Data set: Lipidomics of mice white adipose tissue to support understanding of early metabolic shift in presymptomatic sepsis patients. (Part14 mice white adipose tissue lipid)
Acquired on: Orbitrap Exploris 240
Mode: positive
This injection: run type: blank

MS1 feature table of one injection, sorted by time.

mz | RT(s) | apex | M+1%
964.711 | 837 | 8.3e4 | -
791.589 | 837 | 8.1e4 | -
748.052 | 837 | 7.6e4 | -
784.575 | 837 | 6.4e4 | -
1043.271 | 837 | 5.9e4 | -
582.592 | 837 | 5.9e4 | -
307.950 | 837 | 5.4e4 | -
529.332 | 837 | 5.4e4 | -
1263.373 | 837 | 5.3e4 | -
631.895 | 837 | 5.0e4 | -
1276.409 | 837 | 1.7e5 | -
768.564 | 837 | 7.3e4 | -
309.227 | 837 | 7.3e4 | -
477.302 | 837 | 7.2e4 | -
703.507 | 837 | 6.9e4 | -
653.408 | 837 | 6.8e4 | -
615.488 | 837 | 6.6e4 | -
810.704 | 837 | 6.4e4 | -
686.554 | 837 | 5.6e4 | -
683.491 | 837 | 4.7e4 | -
898.666 | 837 | 4.7e4 | -
537.536 | 838 | 2.2e5 | -
937.753 | 838 | 9.0e4 | -
789.577 | 838 | 8.9e4 | -
557.348 | 838 | 8.1e4 | -
543.842 | 838 | 7.9e4 | -
584.438 | 838 | 7.7e4 | -
595.372 | 838 | 6.5e4 | -
806.589 | 838 | 6.2e4 | -
636.981 | 838 | 5.3e4 | -
873.639 | 838 | 5.2e4 | -
563.466 | 838 | 4.7e4 | -
243.942 | 838 | 4.7e4 | -
300.202 | 839 | 5.8e4 | -
584.359 | 839 | 5.9e4 | -
953.581 | 839 | 5.4e4 | -
739.887 | 840 | 7.6e4 | -
1112.341 | 840 | 6.9e4 | 105
1060.274 | 840 | 6.1e4 | -
670.242 | 840 | 4.8e4 | -
1057.277 | 841 | 1.9e5 | 83
1056.278 | 841 | 1.5e5 | -
848.629 | 841 | 4.7e4 | -
626.236 | 842 | 9.9e4 | -
609.882 | 842 | 5.4e4 | -
1264.358 | 842 | 4.9e4 | -
736.457 | 843 | 9.7e4 | -
612.184 | 843 | 8.1e4 | -
820.600 | 843 | 7.7e4 | -
812.595 | 843 | 7.0e4 | -
736.474 | 843 | 6.9e4 | -
691.506 | 843 | 6.5e4 | -
933.694 | 843 | 6.3e4 | -
687.443 | 843 | 1.4e5 | -
686.204 | 843 | 1.2e5 | -
726.625 | 843 | 1.0e5 | 53
782.687 | 843 | 9.7e4 | -
616.583 | 843 | 7.1e4 | -
993.745 | 843 | 5.5e4 | -
637.469 | 843 | 5.4e4 | -
1010.289 | 844 | 1.2e5 | 99
615.580 | 844 | 1.1e5 | -
439.382 | 844 | 6.7e4 | -
601.374 | 844 | 5.5e4 | -
721.506 | 845 | 2.0e5 | -
847.619 | 845 | 7.9e4 | -
784.575 | 845 | 7.3e4 | -
875.985 | 845 | 6.8e4 | -
978.763 | 845 | 5.5e4 | -
614.450 | 845 | 5.0e4 | -
832.608 | 845 | 8.4e4 | -
623.803 | 845 | 6.3e4 | -
923.773 | 845 | 5.0e4 | -
611.185 | 846 | 1.1e5 | -
624.640 | 846 | 8.7e4 | 41
652.672 | 846 | 8.4e4 | -
593.443 | 846 | 7.3e4 | -
743.544 | 846 | 6.3e4 | -
652.412 | 846 | 5.8e4 | -
695.021 | 847 | 9.6e4 | -
538.539 | 847 | 8.9e4 | -
733.547 | 847 | 8.2e4 | -
549.918 | 847 | 6.4e4 | -
920.558 | 847 | 6.1e4 | -
736.629 | 847 | 9.2e4 | -
817.944 | 847 | 8.2e4 | -
1034.678 | 847 | 8.1e4 | -
754.656 | 847 | 7.2e4 | -
579.362 | 847 | 6.1e4 | -
772.685 | 847 | 5.7e4 | -
672.490 | 847 | 5.7e4 | -
672.527 | 847 | 5.4e4 | -
772.567 | 848 | 1.0e5 | -
811.603 | 848 | 8.7e4 | -
762.560 | 848 | 6.6e4 | -
785.579 | 848 | 6.2e4 | -
584.438 | 848 | 5.2e4 | -
568.349 | 848 | 4.9e4 | -
898.666 | 848 | 5.0e4 | -
1399.993 | 849 | 1.3e5 | 71
777.576 | 849 | 8.9e4 | -
725.535 | 849 | 6.6e4 | -
760.551 | 849 | 6.2e4 | -
821.604 | 849 | 5.6e4 | -
732.447 | 849 | 5.5e4 | -
821.501 | 849 | 5.3e4 | -
334.915 | 849 | 5.2e4 | -
596.605 | 849 | 5.1e4 | -
682.486 | 850 | 2.1e5 | -
740.640 | 850 | 1.8e5 | 44
955.705 | 850 | 7.6e4 | -
984.726 | 850 | 6.4e4 | -
485.388 | 850 | 6.2e4 | -
653.407 | 850 | 5.8e4 | -
796.703 | 850 | 9.9e4 | 62
1014.252 | 850 | 7.0e4 | -
687.507 | 850 | 6.3e4 | -
687.203 | 850 | 6.2e4 | -
241.204 | 850 | 5.9e4 | -
601.374 | 850 | 5.5e4 | -
256.300 | 850 | 5.1e4 | -
627.235 | 850 | 5.0e4 | -
1101.315 | 850 | 4.9e4 | -
888.303 | 851 | 2.1e5 | -
889.303 | 851 | 2.0e5 | 86
1398.989 | 851 | 1.5e5 | -
753.562 | 851 | 6.9e4 | -
604.790 | 851 | 6.3e4 | -
820.602 | 851 | 5.7e4 | -
775.566 | 851 | 5.7e4 | -
628.464 | 851 | 5.1e4 | -
551.847 | 851 | 4.8e4 | -
498.399 | 851 | 4.8e4 | -
745.595 | 852 | 9.5e4 | 57
749.548 | 852 | 8.2e4 | -
557.348 | 852 | 6.7e4 | -
588.553 | 852 | 6.5e4 | -
371.979 | 852 | 6.3e4 | -
789.483 | 852 | 5.6e4 | -
534.284 | 852 | 4.8e4 | -
550.629 | 852 | 1.1e5 | -
799.588 | 852 | 7.3e4 | -
280.890 | 852 | 5.3e4 | -
909.556 | 852 | 5.2e4 | -
603.453 | 852 | 5.2e4 | -
595.372 | 852 | 5.1e4 | -
281.905 | 853 | 6.0e4 | -
808.591 | 853 | 5.8e4 | -
226.891 | 853 | 5.6e4 | -
675.510 | 853 | 5.3e4 | -
307.950 | 853 | 4.7e4 | -
1351.428 | 854 | 1.8e5 | 113
1350.427 | 854 | 1.3e5 | -
508.545 | 854 | 7.4e4 | -
701.859 | 854 | 7.1e4 | -
835.617 | 854 | 6.5e4 | -
1043.273 | 854 | 6.3e4 | 84
469.296 | 854 | 5.8e4 | -
734.526 | 854 | 5.7e4 | -
865.529 | 854 | 5.3e4 | -
499.816 | 854 | 4.7e4 | -
1132.294 | 855 | 1.2e5 | -
305.303 | 855 | 6.3e4 | -
782.581 | 855 | 6.2e4 | -
666.001 | 855 | 5.5e4 | -
1130.289 | 856 | 9.7e4 | -
847.620 | 856 | 5.9e4 | -
584.359 | 856 | 4.8e4 | -
614.572 | 857 | 9.7e4 | -
585.443 | 857 | 6.2e4 | -
779.589 | 857 | 5.7e4 | -
287.200 | 857 | 4.7e4 | -
635.501 | 858 | 9.3e4 | -
579.535 | 858 | 8.1e4 | -
623.803 | 858 | 6.3e4 | 82
652.671 | 858 | 5.4e4 | -
772.568 | 858 | 7.8e4 | -
1114.355 | 859 | 2.3e5 | 95
797.928 | 859 | 5.6e4 | -
1006.864 | 860 | 7.9e4 | 66
604.790 | 860 | 5.5e4 | -
956.763 | 860 | 4.8e4 | -
1131.294 | 861 | 1.0e5 | -
1133.294 | 861 | 9.1e4 | -
762.561 | 861 | 5.8e4 | 84
559.554 | 862 | 8.1e4 | -
761.221 | 862 | 6.0e4 | -
591.496 | 862 | 5.8e4 | -
640.663 | 862 | 4.9e4 | -
784.665 | 862 | 1.4e5 | 49
753.427 | 862 | 6.0e4 | -
848.629 | 862 | 5.0e4 | -
584.359 | 862 | 4.8e4 | -
1062.781 | 863 | 5.6e4 | -
840.729 | 863 | 4.8e4 | -
895.001 | 863 | 4.8e4 | -
772.274 | 864 | 2.2e5 | 73
797.929 | 864 | 5.0e4 | -
1084.308 | 864 | 5.4e4 | -
819.596 | 864 | 4.8e4 | -
661.538 | 865 | 1.7e5 | 38
677.512 | 865 | 7.6e4 | 47
837.291 | 865 | 6.5e4 | -
713.648 | 866 | 7.2e4 | -
836.622 | 866 | 6.6e4 | -
840.625 | 866 | 4.7e4 | -
698.630 | 866 | 6.5e4 | -
869.648 | 866 | 5.1e4 | -
685.617 | 867 | 5.0e4 | -
1424.446 | 868 | 8.2e4 | -
1020.698 | 868 | 5.1e4 | -
1425.447 | 868 | 1.2e5 | 126
782.687 | 868 | 7.1e4 | -
821.604 | 868 | 5.2e4 | -
684.651 | 868 | 4.8e4 | -
579.362 | 869 | 5.6e4 | -
799.587 | 870 | 6.0e4 | -
631.895 | 870 | 5.2e4 | -
687.507 | 871 | 5.2e4 | -
812.697 | 872 | 5.7e4 | -
637.469 | 872 | 4.7e4 | -
789.577 | 873 | 6.9e4 | -
762.562 | 873 | 6.6e4 | -
251.047 | 873 | 6.1e4 | -
806.594 | 873 | 5.0e4 | -
832.607 | 874 | 8.1e4 | 74
1204.312 | 874 | 7.1e4 | 109
788.577 | 874 | 6.6e4 | -
848.628 | 874 | 5.5e4 | -
948.286 | 874 | 1.2e5 | 75
947.286 | 874 | 1.1e5 | -
869.645 | 874 | 5.0e4 | -
549.918 | 874 | 4.7e4 | -
570.435 | 875 | 7.4e4 | -
819.598 | 875 | 5.6e4 | -
770.063 | 875 | 5.4e4 | -
595.372 | 875 | 5.4e4 | -
280.890 | 875 | 5.1e4 | -
914.677 | 875 | 4.8e4 | -
607.459 | 876 | 6.2e4 | -
559.425 | 876 | 4.8e4 | -
1188.374 | 876 | 1.7e5 | 93
818.277 | 876 | 5.1e4 | -
782.581 | 877 | 6.9e4 | -
543.842 | 877 | 6.1e4 | -
745.548 | 878 | 8.8e4 | -
477.302 | 878 | 5.5e4 | -
769.675 | 878 | 5.7e4 | -
821.602 | 878 | 5.4e4 | -
797.584 | 878 | 4.7e4 | -
1042.770 | 879 | 5.3e4 | -
810.718 | 879 | 5.2e4 | -
1072.294 | 880 | 5.1e4 | -
1013.750 | 880 | 5.0e4 | -
768.671 | 880 | 8.0e4 | -
701.860 | 880 | 6.6e4 | -
806.594 | 880 | 5.5e4 | -
773.626 | 881 | 6.5e4 | -
824.735 | 882 | 7.3e4 | -
792.574 | 882 | 5.3e4 | -
784.242 | 882 | 4.9e4 | 112
910.663 | 882 | 5.4e4 | -
638.692 | 883 | 1.3e5 | 49
565.602 | 883 | 8.0e4 | 46
840.625 | 883 | 5.5e4 | -
609.882 | 884 | 5.2e4 | -
672.490 | 884 | 5.8e4 | -
776.573 | 885 | 6.9e4 | -
847.293 | 887 | 1.6e5 | 67
846.293 | 887 | 1.6e5 | -
856.638 | 887 | 8.1e4 | -
817.943 | 887 | 6.3e4 | -
721.207 | 887 | 5.7e4 | -
834.616 | 888 | 6.0e4 | 76
642.604 | 888 | 1.1e5 | 46
663.531 | 888 | 8.7e4 | -
1278.333 | 888 | 6.0e4 | 126
703.508 | 888 | 5.6e4 | -
810.718 | 888 | 5.6e4 | -
836.621 | 889 | 8.6e4 | -
607.567 | 889 | 7.1e4 | -
666.001 | 889 | 6.8e4 | -
812.695 | 890 | 1.0e5 | -
933.694 | 890 | 5.9e4 | -
985.231 | 891 | 6.7e4 | 98
908.791 | 892 | 1.8e5 | 54
913.747 | 892 | 1.2e5 | 64
964.854 | 892 | 9.5e4 | 63
1262.394 | 892 | 8.5e4 | 122
587.585 | 892 | 1.5e5 | 49
786.414 | 892 | 1.4e5 | 37
781.458 | 893 | 5.9e4 | -
585.443 | 893 | 5.0e4 | -
673.415 | 893 | 4.8e4 | -
712.645 | 894 | 1.5e5 | -
775.566 | 894 | 7.3e4 | -
436.400 | 894 | 5.7e4 | -
674.505 | 894 | 4.8e4 | -
300.202 | 894 | 4.8e4 | -
1022.305 | 894 | 2.0e5 | 86
1021.304 | 894 | 1.9e5 | -
740.676 | 894 | 1.8e5 | 62
689.569 | 894 | 1.7e5 | 49
820.603 | 894 | 8.5e4 | -
926.687 | 894 | 8.4e4 | -
705.545 | 894 | 8.3e4 | -
447.346 | 894 | 6.3e4 | -
499.816 | 894 | 5.0e4 | -
798.925 | 895 | 5.9e4 | -
485.388 | 895 | 5.6e4 | -
837.291 | 895 | 5.2e4 | -
784.576 | 895 | 5.0e4 | -
878.816 | 896 | 1.8e5 | 53
776.574 | 896 | 1.2e5 | -
798.594 | 896 | 8.7e4 | -
631.393 | 896 | 6.1e4 | -
535.335 | 896 | 1.3e5 | -
646.474 | 896 | 1.2e5 | -
726.660 | 896 | 1.1e5 | -
762.561 | 896 | 1.1e5 | -
869.146 | 896 | 1.1e5 | -
305.912 | 896 | 9.4e4 | -
321.264 | 896 | 8.9e4 | -
554.176 | 896 | 8.9e4 | -
333.300 | 896 | 8.1e4 | -
796.085 | 896 | 7.6e4 | -
741.548 | 896 | 6.9e4 | -
450.415 | 896 | 6.9e4 | -
469.393 | 896 | 6.9e4 | -
477.302 | 896 | 6.7e4 | -
704.516 | 897 | 1.7e5 | -
521.328 | 897 | 1.7e5 | -
660.489 | 897 | 1.3e5 | -
682.180 | 897 | 1.2e5 | -
624.138 | 897 | 1.2e5 | -
617.466 | 897 | 1.1e5 | -
797.929 | 897 | 1.0e5 | -
224.956 | 897 | 8.3e4 | -
736.500 | 897 | 8.2e4 | -
379.305 | 897 | 8.1e4 | -
761.652 | 897 | 8.0e4 | -
571.430 | 897 | 8.0e4 | -
585.109 | 897 | 7.7e4 | -
522.204 | 897 | 7.5e4 | -
241.204 | 897 | 7.1e4 | -
557.445 | 897 | 7.0e4 | -
601.472 | 897 | 5.4e4 | -
743.633 | 898 | 1.4e5 | -
744.453 | 898 | 1.3e5 | -
758.222 | 898 | 1.1e5 | -
390.401 | 898 | 1.0e5 | -
716.520 | 898 | 9.9e4 | -
818.596 | 898 | 9.8e4 | -
759.900 | 898 | 9.7e4 | -
760.225 | 898 | 9.6e4 | -
652.412 | 898 | 9.5e4 | -
662.497 | 898 | 9.4e4 | -
312.362 | 898 | 9.1e4 | -
690.501 | 898 | 8.6e4 | -
749.547 | 898 | 8.2e4 | -
453.344 | 898 | 8.1e4 | -
733.548 | 898 | 7.7e4 | -
682.671 | 898 | 6.6e4 | -
702.413 | 898 | 6.4e4 | -
446.121 | 898 | 6.1e4 | -
541.451 | 898 | 6.0e4 | -
811.103 | 898 | 1.6e5 | -
654.332 | 898 | 1.3e5 | -
665.499 | 898 | 1.3e5 | -
833.606 | 898 | 1.0e5 | -
927.189 | 898 | 9.5e4 | -
895.001 | 898 | 9.5e4 | 88
587.366 | 898 | 9.3e4 | -
769.565 | 898 | 9.3e4 | -
659.481 | 898 | 8.4e4 | -
615.487 | 898 | 8.3e4 | -
251.047 | 898 | 8.0e4 | -
628.195 | 898 | 7.8e4 | -
784.684 | 898 | 7.7e4 | -
642.479 | 898 | 7.2e4 | -
203.086 | 899 | 2.1e5 | -
739.886 | 899 | 1.2e5 | -
346.009 | 899 | 1.1e5 | -
565.354 | 899 | 1.1e5 | 92
712.682 | 899 | 1.0e5 | -
730.534 | 899 | 9.9e4 | -
771.568 | 899 | 9.9e4 | -
543.340 | 899 | 9.7e4 | -
792.571 | 899 | 7.9e4 | -
273.167 | 899 | 7.8e4 | -
329.005 | 899 | 7.4e4 | -
717.441 | 899 | 7.4e4 | -
573.440 | 899 | 5.6e4 | -
790.586 | 899 | 1.2e5 | -
636.980 | 899 | 1.2e5 | -
301.141 | 899 | 1.2e5 | -
327.008 | 899 | 1.0e5 | -
210.110 | 899 | 8.8e4 | -
784.574 | 899 | 8.5e4 | -
817.943 | 900 | 8.5e4 | -
